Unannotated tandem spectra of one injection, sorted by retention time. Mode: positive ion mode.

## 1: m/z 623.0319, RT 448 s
mz = [623.0331,540.0037,477.9847,558.0134,393.9626,475.9890,455.9826,415.9656,541.0081,413.9698,331.9430,457.9790,351.9492,289.9299,290.9161,478.9831]
height = [999,784,310,263,181,165,149,119,103,94,87,52,51,50,37,36]

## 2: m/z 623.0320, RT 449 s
mz = [623.0320,540.0036,558.0161,477.9851,393.9636,475.9896,455.9834,541.0063,415.9660,413.9708,331.9431,351.9497,457.9778,289.9297,290.9128]
height = [999,821,279,272,178,160,122,110,108,107,94,72,51,49,36]

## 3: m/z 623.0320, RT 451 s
mz = [623.0319,540.0038,477.9852,558.0139,455.9823,393.9633,475.9887,413.9696,415.9657,331.9428,541.0068,351.9507,353.9455,289.9313,457.9790,125.9637]
height = [999,833,304,285,177,162,159,119,117,90,87,57,46,45,37,37]

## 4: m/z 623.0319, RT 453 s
mz = [623.0317,540.0037,558.0145,477.9860,475.9890,393.9630,455.9821,415.9650,413.9698,541.0076,331.9411,351.9494,353.9452,289.9300,333.9392,395.9574,478.9796]
height = [999,863,306,296,177,175,159,119,112,92,80,66,56,52,51,46,39]

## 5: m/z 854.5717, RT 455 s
mz = [184.0520,671.5053,854.5750,795.4957,146.9565,672.5092,599.5043,185.0585,796.4996,851.6329,649.5178,286.9765]
height = [999,187,130,108,101,81,56,54,44,38,34,31]

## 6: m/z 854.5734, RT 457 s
mz = [184.0515,854.5693,671.4999,795.4952,146.9575,796.5002,672.5025,185.0539,851.6172,86.0651]
height = [999,186,144,104,101,81,78,62,40,32]

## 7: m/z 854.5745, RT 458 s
mz = [184.0518,671.5022,854.5712,795.4978,672.5083,146.9565,185.0558,796.5007,599.5038,851.6292]
height = [999,161,124,120,89,88,80,54,48,45]

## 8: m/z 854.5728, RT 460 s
mz = [184.0521,854.5721,671.5043,146.9557,672.5128,795.4969,185.0547,851.6293,599.5003,649.5245,286.9736]
height = [999,142,119,108,78,72,56,45,44,34,30]

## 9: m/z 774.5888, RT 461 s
mz = [184.0518,774.5936,104.0757,146.9570,595.4730,719.4620,132.0753,771.5994,573.4882,715.4688,86.0646]
height = [999,655,137,124,94,73,56,44,37,36,34]

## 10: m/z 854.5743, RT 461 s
mz = [184.0516,671.5009,795.4966,854.5701,672.5033,146.9554,796.5038,185.0563,313.2622]
height = [999,131,125,121,85,77,67,64,38]

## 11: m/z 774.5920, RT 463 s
mz = [184.0515,774.5909,104.0757,146.9568,595.4688,719.4651,771.5997,124.9717,185.0544,573.4902]
height = [999,512,100,85,55,49,39,35,33,32]

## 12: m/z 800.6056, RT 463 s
mz = [184.0520,800.6080,104.0767,619.4712,146.9563,124.9711,743.4626,620.4739]
height = [999,262,68,66,64,40,40,32]

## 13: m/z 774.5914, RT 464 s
mz = [184.0515,774.5923,146.9567,104.0761,595.4683,132.0743,719.4615,185.0546,86.0617]
height = [999,436,85,66,58,47,45,32,30]

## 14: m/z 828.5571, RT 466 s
mz = [184.0517,645.4852,769.4813,828.5567,646.4899,146.9558,770.4835,623.5049,647.4957,185.0544,86.0630,624.5085]
height = [999,396,262,250,204,193,154,56,53,44,44,35]

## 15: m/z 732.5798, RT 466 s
mz = [732.5799,184.0517,730.5669,446.3435,185.0555,504.3661,194.9839,474.3755,522.3802,428.3354,144.0742,447.3487,494.3455,186.0570]
height = [999,179,23,19,14,13,12,11,10,9,7,6,6,5]

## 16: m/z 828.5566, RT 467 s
mz = [184.0518,645.4855,828.5540,769.4805,646.4885,146.9562,770.4854,623.5035,647.4933,283.0034,185.0545,771.4899,624.5039,86.0624]
height = [999,462,324,312,234,183,171,89,61,44,41,39,38,32]

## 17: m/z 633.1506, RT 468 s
mz = [633.1498,357.0603,356.0602,355.0587,223.0445,301.0480,225.0443,358.0606,286.9934,284.9977,224.0469,494.4917,266.9874,361.0164,227.0239,300.0514,373.0874,299.0515,285.9987,282.0392,360.0217,342.0074]
height = [999,53,17,15,15,15,13,11,11,11,9,9,9,8,8,8,8,8,7,6,6,6]

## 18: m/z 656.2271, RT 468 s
mz = [446.3417,355.0600,516.4716,236.1319,284.9957,359.0187,447.3442,371.0929,356.0637,260.2206,498.4698,299.0484,223.0475,517.4728,654.5380,184.8667,357.0557,266.9823,428.3317,445.1121,467.0973,514.4496]
height = [999,954,598,545,419,358,291,270,253,245,216,185,182,163,153,145,144,137,135,130,125,124]

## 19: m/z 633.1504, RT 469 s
mz = [633.1505,357.0586,355.0587,223.0442,356.0615,284.9976,301.0493,286.9942,225.0406,358.0569,299.0515,361.0176,224.0451,373.0902,283.0346,360.0188,285.9979,227.0261,300.0521,359.0136,371.0919,281.0403]
height = [999,59,29,26,24,16,15,15,13,13,12,10,10,10,8,8,8,8,7,7,7,7]

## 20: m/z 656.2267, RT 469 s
mz = [355.0616,446.3433,357.0575,371.0894,356.0629,223.0435,516.4741,359.0215,284.9956,498.4680,447.3483,429.0839,225.0257,299.0515,467.0950,541.1266,372.0912,373.0746,448.3509,654.5458,210.9993,260.2234]
height = [999,559,320,249,238,226,224,183,174,160,142,133,114,100,94,92,89,87,79,79,77,72]

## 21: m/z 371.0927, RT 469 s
mz = [284.9955,266.9844,299.0485,268.9660,73.0107,281.0377,285.9963,283.0189,286.9945,267.9861,91.0244,300.0483,303.0110,149.0213,301.0469,269.9633,167.0313,132.9867,355.0570,282.0374,265.0069,151.0021]
height = [999,562,423,329,178,175,170,157,135,108,102,77,75,67,64,58,51,42,42,41,37,34]

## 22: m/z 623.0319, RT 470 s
mz = [623.0317,540.0046,477.9851,558.0162,393.9633,455.9828,475.9892,415.9645,413.9693,331.9435,541.0076,351.9503,289.9312,355.0596,457.9801]
height = [999,858,297,268,174,168,156,118,103,90,79,62,51,45,44]

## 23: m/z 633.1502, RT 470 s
mz = [633.1498,357.0567,494.4867,355.0606,223.0433,301.0491,286.9949,284.9942,358.0565,495.4942,225.0334,359.0246,149.0207,299.0458,356.0641,393.1941,227.0205,300.0445,285.9986,224.0508,226.0279,268.9796]
height = [999,52,36,29,24,23,23,18,16,15,15,13,13,13,12,11,11,10,10,10,7,7]

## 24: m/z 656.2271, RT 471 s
mz = [446.3426,428.3317,236.1334,447.3489,355.0580,498.4626,516.4733,334.2986,499.4694,356.0550,93.0350,517.4735,280.2500,500.4679,653.4818,528.4712,185.0764,300.0468,211.0014,320.8631,133.0702,237.1389]
height = [999,328,326,312,289,285,281,156,156,144,127,124,119,114,112,110,104,103,100,100,99,95]

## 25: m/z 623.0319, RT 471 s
mz = [623.0327,540.0035,558.0149,477.9842,475.9902,393.9636,455.9838,413.9705,415.9663,541.0074,331.9427,351.9495,289.9302,457.9786,269.9218,353.9459]
height = [999,796,314,311,160,147,123,98,91,86,69,66,59,57,38,37]

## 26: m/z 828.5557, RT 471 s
mz = [184.0516,645.4865,828.5568,769.4826,646.4896,146.9561,770.4854,623.5009,86.0631,647.4921,771.4862,624.5048,185.0549]
height = [999,507,380,325,223,208,188,93,65,48,47,38,37]

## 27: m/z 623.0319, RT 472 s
mz = [623.0319,540.0045,477.9862,558.0150,393.9641,475.9889,455.9827,413.9719,415.9635,541.0077,331.9436,351.9518,457.9772,478.9822,287.9320,353.9466]
height = [999,865,326,280,183,166,132,122,111,94,93,69,46,38,37,37]

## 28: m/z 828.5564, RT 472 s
mz = [184.0518,645.4862,769.4799,828.5552,646.4886,146.9567,770.4871,623.5059,647.4971,185.0553]
height = [999,450,333,331,276,226,155,78,49,37]

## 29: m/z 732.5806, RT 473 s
mz = [732.5798,184.0523,446.3427,730.5588,522.3795,194.9823,185.0550,100.0793,504.3737,428.3302,144.0754,124.9687]
height = [999,242,34,32,23,17,15,10,10,9,9,8]

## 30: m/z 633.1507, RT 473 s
mz = [633.1509,494.4930,510.4847,356.0595,184.0538,378.2541,223.0447,355.0670,299.0493,301.0529,286.9949,236.2190,357.0612,123.9758,184.8682,371.0928,393.1864,252.2131]
height = [999,65,32,28,28,26,24,24,23,22,22,20,17,16,16,14,13,13]

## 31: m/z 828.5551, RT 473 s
mz = [184.0518,645.4858,769.4817,828.5549,146.9564,646.4902,770.4874,623.5035,647.4954,185.0546,86.0626]
height = [999,378,272,247,197,179,140,71,40,39,35]

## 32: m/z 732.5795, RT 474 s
mz = [732.5806,184.0513,730.5674,194.9838,446.3410,185.0553,522.3748,428.3394,504.3741,633.4139,236.1304]
height = [999,250,54,29,23,22,16,15,10,8,8]

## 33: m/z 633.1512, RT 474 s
mz = [633.1500,355.0611,494.4854,301.0497,184.8692,393.1951,284.9916,286.9920,631.4116,123.0879,223.0450,380.2660,224.0422,299.0500,375.0773,225.0440,286.0084,631.1879,346.7783,357.0581,300.0472,492.4675]
height = [999,46,44,42,32,23,20,20,20,19,19,19,18,18,18,18,18,17,17,16,16,15]

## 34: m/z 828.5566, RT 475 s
mz = [184.0517,645.4859,828.5556,769.4790,146.9562,646.4882,770.4857,623.5052,86.0623,185.0548]
height = [999,304,210,196,153,145,102,66,40,33]

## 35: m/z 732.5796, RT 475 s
mz = [732.5800,184.0521,730.5636,194.9837,185.0582,446.3405,200.1083,729.0001,522.3702,504.3649,184.8668,428.3324,236.1341,474.3716,162.0903,537.4852]
height = [999,311,58,29,23,18,18,16,14,14,14,14,13,13,11,11]

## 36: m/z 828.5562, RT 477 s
mz = [184.0518,645.4868,828.5565,769.4806,646.4894,146.9561,770.4858,623.5053,185.0555,647.4917]
height = [999,242,181,152,126,102,84,46,34,31]

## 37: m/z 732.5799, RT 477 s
mz = [732.5800,184.0517,730.5708,194.9816,446.3426,185.0551,428.3340,522.3781,100.0798,144.0766,729.0002,498.3719,186.0577,236.1295,729.5118,178.0845]
height = [999,277,48,36,34,30,20,19,12,12,11,10,10,9,9,8]

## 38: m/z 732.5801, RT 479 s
mz = [732.5783,184.0517,730.5789,194.9811,185.0538,446.3471,284.8009,428.3320,522.3707,104.0747,504.3661]
height = [999,402,53,42,31,28,20,18,18,13,13]

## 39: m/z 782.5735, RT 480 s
mz = [184.0519,185.0548,782.5728,780.5635]
height = [999,81,48,31]

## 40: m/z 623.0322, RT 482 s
mz = [623.0321,540.0034,477.9853,558.0172,475.9888,393.9629,455.9825,415.9657,413.9702,331.9429,541.0086,351.9496,457.9769,289.9303,353.9454,373.9545]
height = [999,816,341,266,177,157,138,128,91,78,71,66,61,49,47,37]

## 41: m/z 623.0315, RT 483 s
mz = [623.0320,540.0036,477.9849,558.0152,393.9641,455.9824,475.9903,415.9661,413.9712,331.9430,541.0057,351.9495,289.9285,457.9801,478.9799]
height = [999,810,324,272,184,159,157,131,124,103,97,76,60,60,50]

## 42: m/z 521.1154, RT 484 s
mz = [225.0247,299.0489,223.0459,281.0381,207.0130,300.0501,226.0255,224.0455,301.0463,227.0216,208.0152,282.0378,283.0326,167.0302,149.0198,415.0266,209.0142]
height = [999,723,718,299,212,184,166,145,126,84,61,48,47,41,40,32,30]

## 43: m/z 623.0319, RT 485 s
mz = [623.0323,540.0040,477.9851,558.0163,475.9899,393.9624,455.9813,413.9701,415.9646,541.0070,331.9431,351.9509,289.9302,457.9783,290.9142,395.9588,559.0155,373.9516,287.9347]
height = [999,882,339,301,198,179,167,108,106,91,81,68,68,67,51,50,40,39,38]

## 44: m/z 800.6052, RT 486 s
mz = [184.0518,800.6088,104.0761,741.4833,132.0760,146.9571,621.4861,619.4694,742.4857,185.0547,86.0628,743.4815]
height = [999,677,122,88,55,48,47,44,39,36,36,32]

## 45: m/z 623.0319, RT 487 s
mz = [623.0321,540.0037,477.9856,558.0154,393.9641,475.9889,455.9825,413.9707,331.9435,415.9657,541.0082,351.9507,289.9305,457.9793,559.0177,329.9485,333.9395,290.9148,269.9219,125.9632,287.9336,395.9593]
height = [999,843,297,297,177,176,158,131,117,111,73,71,49,46,43,42,42,40,40,38,38,36]

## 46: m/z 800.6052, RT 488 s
mz = [184.0517,800.6078,104.0758,741.4805,146.9563,621.4844,132.0746,86.0624,617.4888,745.4812,742.4929,619.4672,185.0542]
height = [999,783,181,85,83,58,54,51,38,35,34,33,32]

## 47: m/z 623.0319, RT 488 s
mz = [623.0315,540.0038,477.9842,558.0145,393.9641,475.9893,455.9831,413.9695,415.9653,331.9436,541.0067,351.9497,289.9305,457.9785,287.9333,353.9485,329.9474]
height = [999,868,312,298,226,189,166,141,133,109,84,76,65,55,42,41,40]

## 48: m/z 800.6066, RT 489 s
mz = [184.0515,800.6072,741.4855,104.0759,146.9550,742.4897,619.4740,621.4873,132.0730,86.0628,185.0568,743.4728,745.4805]
height = [999,993,108,104,72,47,47,47,46,39,39,37,36]

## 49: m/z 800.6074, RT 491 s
mz = [800.6066,184.0517,104.0755,741.4886,146.9555,132.0740,742.4849,619.4650,621.4839,745.4781,185.0538]
height = [999,959,186,89,88,88,55,42,37,35,32]

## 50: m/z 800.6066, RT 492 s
mz = [800.6069,184.0515,104.0760,741.4841,132.0737,621.4849,185.0577,619.4727,146.9553,742.4921,745.4796,618.4990]
height = [999,821,179,78,68,61,55,53,44,36,31,29]

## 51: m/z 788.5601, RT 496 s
mz = [184.0515,729.4862,730.4896,788.5557,146.9569,605.4872,731.4975,583.5099,606.4986,185.0542,785.6116,786.5483,194.9823,584.5198,732.4943,785.1871,785.1369]
height = [999,685,455,404,202,195,119,111,108,62,54,48,41,40,39,39,30]

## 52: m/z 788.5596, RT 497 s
mz = [184.0520,729.4868,788.5617,730.4866,605.4905,146.9559,606.4908,583.5104,731.4905,185.0535,168.0548,584.5107,607.4920,786.5719,786.5379,194.9838,787.0419,86.0618,124.9673,785.5948,785.1633,198.9547]
height = [999,712,556,388,324,277,135,124,118,93,63,61,52,51,50,43,35,32,32,31,31,30]

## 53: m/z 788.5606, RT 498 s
mz = [184.0514,729.4835,730.4903,788.5592,605.4875,146.9564,583.5067,606.4908,731.4939,786.5902,584.5106,86.0626,168.0570,198.9559,85.0674,786.1722,785.1654,785.6187,787.0403,164.9697,185.0526,355.0627]
height = [999,912,651,641,408,347,223,183,134,79,78,65,64,64,61,56,55,51,44,40,40,38]

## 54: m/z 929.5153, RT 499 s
mz = [929.5182,286.9773,788.5636,625.5195,305.9683,729.4852,283.0050,304.9877,789.5663,184.0505,730.4891,626.5228,287.9807,848.7369,728.5307,790.5645,655.2422,662.3073,627.5423,731.4980,184.8677,766.5531]
height = [999,822,312,219,194,186,164,138,137,99,92,73,67,55,52,48,42,41,38,38,33,33]

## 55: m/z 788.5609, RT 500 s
mz = [729.4838,184.0513,788.5579,730.4879,146.9558,605.4900,606.4939,731.4891,583.5045,584.5129,86.0623,185.0552,786.5380,786.5981,785.6076,85.0668,284.7983,651.5319,607.5054,728.5176]
height = [999,828,647,513,414,381,160,140,128,87,85,79,72,55,54,37,37,35,34,34]

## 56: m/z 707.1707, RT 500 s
mz = [707.1708,184.0517,185.0557,357.0559,355.0597]
height = [999,779,57,40,35]

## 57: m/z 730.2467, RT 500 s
mz = [184.0528,728.5334,146.9565,355.0593,669.4489,523.4718,545.4547,496.3577,284.9958,194.9840,670.4500,356.0617,467.1009,429.0855,301.0460,546.4587,185.0536,450.3188,86.0622,299.0493,371.0936,468.3325]
height = [999,430,339,248,237,210,176,160,154,140,115,107,103,100,94,92,90,82,72,71,67,66]

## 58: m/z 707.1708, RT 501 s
mz = [707.1704,184.0518,357.0578,355.0603,356.0613,361.0165,223.0460,299.0488,359.0178,284.9979,360.0207,431.0826,373.0907,358.0580,185.0551,300.0514,225.0408,224.0464,301.0471,286.9928,372.0915,281.0396]
height = [999,247,49,34,33,26,25,23,20,19,18,18,17,16,16,14,13,13,12,11,11,9]

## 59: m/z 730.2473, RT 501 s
mz = [184.0521,728.5389,355.0592,146.9564,359.0192,545.4487,194.9840,669.4456,223.0437,467.0974,356.0620,523.4664,371.0923,285.0230,496.3594,299.0505,541.1194,361.0221,360.0213,284.9940,542.1235,342.0094]
height = [999,406,403,402,256,232,226,165,153,153,137,128,128,122,120,119,105,92,86,85,82,81]

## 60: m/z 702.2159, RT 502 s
mz = [355.0606,359.0199,299.0493,223.0454,356.0613,184.0521,371.0927,429.0829,284.9966,225.0257,357.0580,281.0381,341.0081,360.0208,297.0696,300.0492,430.0829,224.0464,266.9848,372.0919,149.0200,167.0323]
height = [999,416,415,409,342,302,274,247,233,176,175,142,127,113,104,104,103,90,89,85,76,71]

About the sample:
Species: Cyanobacteria
Instrument: maXis
Method: C18 reversed phase, ESI, maXis Q-TOF
Data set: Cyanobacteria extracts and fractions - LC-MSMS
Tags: Cyanobacteria
